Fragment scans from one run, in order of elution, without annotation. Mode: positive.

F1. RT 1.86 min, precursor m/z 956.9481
(274.0923, 1000) (292.1031, 314) (204.0869, 237) (197.0451, 168) (167.0339, 156) (275.0944, 107) (256.0804, 104) (751.4337, 103) (215.0555, 101) (126.0546, 79)

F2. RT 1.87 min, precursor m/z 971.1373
(622.0278, 1000) (350.1159, 325) (174.0551, 264) (160.0422, 241) (106.0642, 238) (192.0480, 198) (274.0909, 168) (204.0865, 155) (623.0306, 150) (377.1426, 130)

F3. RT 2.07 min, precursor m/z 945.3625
(160.0431, 1000) (350.1162, 451) (462.2664, 258) (191.0818, 149) (480.2758, 110) (463.2711, 88) (351.1196, 84) (161.0452, 71) (498.2880, 60) (162.0406, 48)

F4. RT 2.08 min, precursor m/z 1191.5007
(462.2672, 1000) (480.2774, 669) (498.2870, 538) (463.2701, 315) (481.2804, 216) (499.2900, 184) (516.2972, 145) (1013.5777, 131) (337.2517, 127) (1031.5872, 120)

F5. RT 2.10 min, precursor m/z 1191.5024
(462.2664, 1000) (480.2773, 842) (498.2863, 628) (463.2697, 278) (481.2802, 212) (499.2911, 166) (1013.5760, 154) (337.2525, 150) (516.2980, 139) (1031.5889, 115)

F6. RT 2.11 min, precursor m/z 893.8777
(462.2653, 1000) (480.2752, 590) (337.2522, 368) (463.2711, 263) (481.2823, 177) (498.2840, 164) (464.2689, 126) (476.2379, 106) (209.1314, 93) (208.0629, 88)

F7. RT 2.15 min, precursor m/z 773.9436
(480.2769, 1000) (462.2662, 478) (126.0218, 468) (481.2797, 290) (337.2518, 223) (355.2620, 185) (463.2694, 125) (498.2863, 102) (482.2775, 73) (319.2412, 61)

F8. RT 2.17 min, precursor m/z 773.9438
(480.2763, 1000) (126.0220, 669) (462.2658, 572) (481.2798, 351) (337.2522, 322) (355.2620, 225) (463.2699, 172) (482.2783, 119) (498.2860, 107) (319.2405, 102)

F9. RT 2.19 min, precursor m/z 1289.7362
(480.2749, 1000) (496.2716, 565) (462.2658, 541) (478.2627, 433) (481.2768, 375) (497.2733, 343) (514.2865, 341) (126.0205, 272) (498.2809, 255) (463.2688, 231)

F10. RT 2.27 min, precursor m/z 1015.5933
(462.2662, 1000) (480.2769, 416) (463.2697, 286) (498.2888, 257) (337.2516, 220) (481.2802, 141) (464.2712, 127) (516.2990, 125) (499.2898, 72) (338.2556, 54)

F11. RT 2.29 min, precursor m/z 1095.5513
(462.2671, 1000) (480.2758, 459) (498.2880, 345) (463.2684, 242) (337.2494, 168) (481.2796, 158) (464.2773, 140) (516.2975, 110) (499.2894, 96) (482.2839, 71)

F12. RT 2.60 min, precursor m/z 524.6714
(160.0434, 1000) (333.0906, 404) (106.0652, 324) (114.0364, 278) (201.0656, 237) (259.0709, 196) (191.0812, 164) (173.0714, 156) (213.0661, 99) (161.0453, 89)

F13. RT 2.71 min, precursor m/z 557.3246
(557.3226, 1000) (335.2197, 379) (107.0865, 349) (130.0509, 327) (85.0285, 319) (160.0421, 237) (144.1003, 232) (121.1021, 227) (428.2852, 227) (192.1868, 222)

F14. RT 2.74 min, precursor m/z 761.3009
(184.0739, 1000) (299.1381, 838) (475.1712, 486) (300.1399, 143) (476.1741, 141) (241.1362, 105) (457.1621, 62) (185.0709, 61) (477.1975, 59) (287.1430, 54)

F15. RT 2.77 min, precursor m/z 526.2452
(197.0810, 1000) (126.0213, 124) (198.0860, 115) (231.1014, 99) (160.0442, 79) (123.1184, 78) (195.1022, 73) (175.1137, 72) (237.1127, 71) (182.0575, 68)

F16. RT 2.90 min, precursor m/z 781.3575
(184.0750, 1000) (98.9855, 386) (173.0220, 343) (183.0049, 333) (127.0379, 290) (309.1209, 285) (485.1436, 213) (225.0162, 183) (299.0535, 162) (317.0587, 162)

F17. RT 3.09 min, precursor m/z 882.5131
(468.3084, 1000) (184.0732, 755) (318.2997, 735) (104.1070, 660) (469.3105, 446) (450.2993, 113) (300.2866, 86) (370.2991, 81) (136.0787, 74) (470.3163, 71)

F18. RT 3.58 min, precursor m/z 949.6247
(496.3397, 1000) (184.0736, 403) (497.3413, 269) (104.1068, 159) (478.3300, 71) (498.3467, 47) (185.0767, 41)

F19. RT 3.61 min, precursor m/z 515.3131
(459.2476, 1000) (104.1067, 467) (313.2733, 296) (146.9823, 259) (460.2519, 124) (478.3278, 66) (184.0721, 42)

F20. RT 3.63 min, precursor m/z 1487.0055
(496.3411, 1000) (991.6723, 538) (992.6757, 258) (497.3438, 226) (184.0739, 83) (104.1067, 81) (993.6771, 67)

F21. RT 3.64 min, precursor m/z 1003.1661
(496.3400, 1000) (518.3217, 688) (104.1068, 326) (184.0734, 321) (497.3425, 265) (459.2481, 243) (519.3228, 194) (991.6713, 128) (992.6740, 99) (498.3454, 61)

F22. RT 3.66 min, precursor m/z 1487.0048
(496.3397, 1000) (991.6714, 438) (497.3432, 312) (992.6741, 223) (184.0741, 129) (104.1064, 107) (993.6777, 79) (498.3464, 49) (478.3304, 43)

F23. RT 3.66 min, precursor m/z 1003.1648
(496.3391, 1000) (518.3198, 572) (184.0737, 440) (104.1067, 411) (459.2487, 347) (497.3427, 280) (519.3247, 178) (478.3313, 92) (991.6702, 89) (510.3549, 70)

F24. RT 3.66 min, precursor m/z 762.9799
(184.0732, 1000) (104.1064, 383) (459.2482, 138) (518.3171, 116) (515.3130, 78) (185.0763, 67) (515.8221, 65) (186.0839, 60) (125.0010, 55) (313.2703, 47)

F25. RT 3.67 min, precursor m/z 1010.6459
(518.3211, 1000) (104.1062, 467) (459.2483, 448) (519.3229, 156) (460.2503, 115) (184.0729, 73) (510.3508, 49)

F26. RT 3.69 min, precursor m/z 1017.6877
(184.0734, 1000) (496.3397, 500) (522.3547, 372) (497.3423, 132) (1017.6852, 131) (104.1063, 99) (523.3586, 96) (185.0781, 74)

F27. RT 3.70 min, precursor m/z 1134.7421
(496.3384, 1000) (184.0741, 435) (497.3417, 286) (104.1066, 227) (544.3273, 71) (258.1124, 55) (498.3466, 53) (185.0716, 49)

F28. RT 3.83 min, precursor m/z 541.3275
(485.2618, 1000) (104.1066, 428) (146.9812, 226) (339.2892, 214) (486.2662, 106) (184.0726, 54)

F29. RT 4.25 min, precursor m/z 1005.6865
(524.3708, 1000) (184.0740, 683) (525.3749, 278) (104.1075, 108) (526.3730, 66) (506.3575, 54) (185.0737, 47)

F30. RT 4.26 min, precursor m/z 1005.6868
(524.3694, 1000) (184.0734, 456) (525.3734, 316) (104.1061, 167) (526.3761, 77) (506.3610, 62)

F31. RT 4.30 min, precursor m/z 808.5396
(184.0737, 1000) (487.2788, 319) (546.3517, 276) (104.1074, 271) (488.2823, 124) (547.3547, 113) (185.0743, 73) (146.9826, 64)

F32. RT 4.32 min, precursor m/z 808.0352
(184.0740, 1000) (487.2799, 696) (546.3527, 583) (104.1072, 327) (547.3563, 200) (488.2832, 155) (146.9842, 83) (185.0770, 52) (548.3577, 51) (86.0960, 44)

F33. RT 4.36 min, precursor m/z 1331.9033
(546.3525, 1000) (104.1068, 383) (547.3574, 378) (1069.7147, 360) (184.0734, 296) (1070.7162, 289) (487.2793, 243) (524.3685, 112) (806.5660, 86) (1071.7263, 75)

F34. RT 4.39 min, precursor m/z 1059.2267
(524.3683, 1000) (546.3522, 548) (487.2763, 505) (547.3525, 454) (104.1057, 250) (184.0737, 240) (525.3726, 226) (1048.7363, 159) (488.2719, 139) (548.3412, 112)

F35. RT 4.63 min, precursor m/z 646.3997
(469.3649, 1000) (470.3684, 370) (646.4025, 101) (199.0218, 90) (471.3697, 71) (165.0930, 41)

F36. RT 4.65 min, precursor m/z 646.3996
(469.3643, 1000) (470.3676, 370) (199.0209, 129) (471.3716, 74) (646.3992, 73) (165.0923, 49)

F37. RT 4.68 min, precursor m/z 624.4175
(622.0281, 1000) (540.0050, 176) (477.9882, 65) (558.0156, 62) (393.9684, 43) (455.9895, 42)

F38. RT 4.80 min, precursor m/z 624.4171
(622.0287, 1000) (165.0911, 451) (540.0057, 140) (477.9915, 59) (393.9721, 48) (558.0178, 46) (166.0938, 43)

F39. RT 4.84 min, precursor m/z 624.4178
(622.0286, 1000) (165.0906, 184) (540.0046, 172) (477.9884, 90) (558.0154, 58) (393.9697, 42)

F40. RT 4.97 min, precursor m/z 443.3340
(443.3351, 1000) (165.0898, 136) (441.2316, 85) (88.0355, 59) (85.0217, 54) (155.1435, 38) (209.2009, 38) (313.2610, 37) (137.0964, 36) (121.1019, 35)

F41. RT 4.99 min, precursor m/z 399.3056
(399.3071, 1000) (339.2276, 84) (248.9829, 64) (85.0273, 59) (217.1011, 59) (181.0195, 52) (311.1978, 52) (172.9582, 50) (220.0470, 50) (224.0053, 50)

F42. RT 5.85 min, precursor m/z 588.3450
(106.0639, 1000) (256.2636, 189) (558.0367, 124) (265.2663, 96) (95.0770, 93) (128.0722, 93) (189.0617, 93) (344.2894, 93) (188.0636, 90) (261.2212, 90)

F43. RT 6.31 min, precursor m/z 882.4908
(305.9796, 1000) (882.4861, 560) (306.9853, 266) (880.4832, 211) (184.0715, 185) (602.2491, 132) (107.0844, 123) (80.0595, 118) (303.9914, 111) (305.9302, 111)

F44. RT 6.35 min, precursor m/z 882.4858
(305.9793, 1000) (882.4952, 157) (306.9821, 118) (86.0956, 103) (880.4774, 83) (578.5047, 69) (203.1563, 62) (269.0255, 62) (287.9890, 60) (307.9977, 60)

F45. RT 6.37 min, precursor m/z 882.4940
(305.9802, 1000) (306.9833, 125) (284.9998, 110) (104.1094, 100) (307.9780, 70) (577.5186, 68) (184.0738, 64) (146.9802, 53) (445.2675, 52) (782.5363, 51)

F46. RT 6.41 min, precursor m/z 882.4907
(305.9804, 1000) (882.4879, 210) (880.4805, 131) (284.0013, 127) (306.9827, 111) (104.1102, 105) (782.5650, 87) (307.9886, 72) (123.1199, 64) (322.0220, 64)

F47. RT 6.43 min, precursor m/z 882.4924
(305.9798, 1000) (882.4902, 357) (184.0746, 163) (880.4708, 139) (268.0065, 137) (104.1094, 127) (306.9838, 127) (286.9388, 103) (303.9904, 91) (579.5175, 83)

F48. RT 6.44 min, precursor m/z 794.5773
(184.0737, 1000) (146.9816, 205) (185.0767, 111) (737.5089, 47) (792.5906, 46) (623.4979, 44)

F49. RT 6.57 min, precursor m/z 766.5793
(184.0737, 1000) (185.0775, 226) (186.0786, 209) (146.9807, 47)

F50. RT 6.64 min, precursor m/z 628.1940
(355.0696, 1000) (299.0616, 556) (223.0638, 554) (285.0088, 525) (225.0435, 395) (359.0284, 301) (356.0701, 241) (303.0195, 193) (371.0999, 179) (267.0003, 175)

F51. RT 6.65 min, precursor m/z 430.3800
(165.0911, 1000) (164.0827, 309) (166.0927, 199) (205.1244, 140) (136.0872, 137) (163.1105, 116) (177.0890, 115) (430.3791, 111) (137.0997, 90) (151.0736, 72)

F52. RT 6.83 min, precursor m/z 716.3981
(119.0853, 1000) (184.0745, 431) (303.1799, 149) (133.0629, 134) (129.0512, 127) (171.0120, 107) (263.1281, 105) (171.1178, 94) (120.0894, 90) (111.0435, 81)

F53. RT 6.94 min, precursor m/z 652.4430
(435.3003, 1000) (218.1546, 917) (436.3050, 306) (219.1549, 123) (264.2605, 69) (118.0987, 45) (437.3018, 44) (178.1170, 43) (578.4025, 43) (298.2244, 40)

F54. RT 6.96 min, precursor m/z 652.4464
(218.1545, 1000) (435.2997, 761) (436.3031, 201) (219.1561, 121) (178.1224, 46) (437.3046, 41)

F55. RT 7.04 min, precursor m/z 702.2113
(355.0689, 1000) (299.0620, 844) (223.0637, 568) (359.0266, 470) (356.0708, 435) (167.0554, 361) (225.0468, 334) (285.0074, 329) (357.0677, 308) (371.1003, 283)

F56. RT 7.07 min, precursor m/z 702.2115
(355.0689, 1000) (223.0626, 513) (299.0610, 485) (285.0113, 426) (225.0413, 382) (359.0287, 324) (300.0629, 294) (357.0677, 265) (356.0704, 252) (149.0434, 220)

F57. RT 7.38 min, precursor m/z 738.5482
(738.5485, 1000) (184.0734, 338) (115.0762, 85) (237.1520, 72) (185.0755, 64) (146.9818, 60) (302.2054, 58) (563.3866, 57) (544.3875, 54) (683.4045, 54)

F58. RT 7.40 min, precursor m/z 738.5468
(738.5498, 1000) (184.0737, 324) (185.0746, 133) (115.0757, 113) (252.1512, 89) (559.4845, 89) (201.1378, 72) (238.1406, 64) (659.6741, 62) (147.9879, 61)

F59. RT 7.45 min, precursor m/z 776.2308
(355.0699, 1000) (299.0623, 457) (359.0275, 352) (371.1019, 337) (356.0717, 277) (223.0630, 256) (429.0918, 219) (373.0800, 217) (225.0447, 207) (285.0108, 198)

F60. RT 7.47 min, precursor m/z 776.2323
(355.0682, 1000) (299.0626, 685) (360.0292, 430) (285.0049, 391) (225.0429, 352) (359.0276, 333) (356.0720, 331) (167.0547, 307) (303.0247, 278) (373.0859, 261)

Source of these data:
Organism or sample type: Mus musculus
Acquired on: impact
This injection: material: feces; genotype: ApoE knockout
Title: ApoE-Knockout Mice Hypoxia Antibiotics
